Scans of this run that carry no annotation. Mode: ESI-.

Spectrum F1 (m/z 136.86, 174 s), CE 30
strong (>30%): 136.86
medium (5-30%): 107.85 110.87 117.32 136.96 137.02

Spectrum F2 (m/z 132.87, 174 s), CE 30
strong (>30%): 132.87
weak (<5%): 74.55 87.25 101.64 105.00 118.09

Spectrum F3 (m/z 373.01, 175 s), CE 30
strong (>30%): 56.40 70.89 73.35 134.22 149.05 204.89 228.99 249.00 269.00 280.39 289.01 292.98 324.34 355.04 372.99

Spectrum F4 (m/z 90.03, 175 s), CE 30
strong (>30%): 90.03
medium (5-30%): 90.01
weak (<5%): 54.38 62.19 79.89 88.01

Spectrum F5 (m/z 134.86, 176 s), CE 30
strong (>30%): 134.86
medium (5-30%): 115.02
weak (<5%): 67.00 74.72 90.80 90.97 135.05

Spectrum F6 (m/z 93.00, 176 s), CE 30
strong (>30%): 93.00
medium (5-30%): 68.75 71.88 81.78 83.04

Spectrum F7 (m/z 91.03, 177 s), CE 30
strong (>30%): 91.03
medium (5-30%): 51.47 53.62 64.06 85.62

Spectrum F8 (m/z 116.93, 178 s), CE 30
strong (>30%): 116.93
medium (5-30%): 99.93
weak (<5%): 63.02 70.27 80.74

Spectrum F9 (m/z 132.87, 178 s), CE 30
strong (>30%): 132.87
weak (<5%): 50.19 67.68 77.34 86.81 101.87

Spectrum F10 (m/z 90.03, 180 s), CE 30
strong (>30%): 90.01 90.03
weak (<5%): 60.13 70.89 72.02

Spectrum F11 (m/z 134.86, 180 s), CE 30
strong (>30%): 134.86
medium (5-30%): 115.02 135.05
weak (<5%): 53.47 68.99 107.04 108.04 110.72

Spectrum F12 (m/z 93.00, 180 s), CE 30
strong (>30%): 93.00
medium (5-30%): 60.75

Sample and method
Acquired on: Thermo Q Exactive HF hybrid Orbitrap
Sample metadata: run type: pooled QC; material: HEK cells; chromatography: HILIC; XBridge BEH Amide (100 x 2.1mm,2.5um)
Title: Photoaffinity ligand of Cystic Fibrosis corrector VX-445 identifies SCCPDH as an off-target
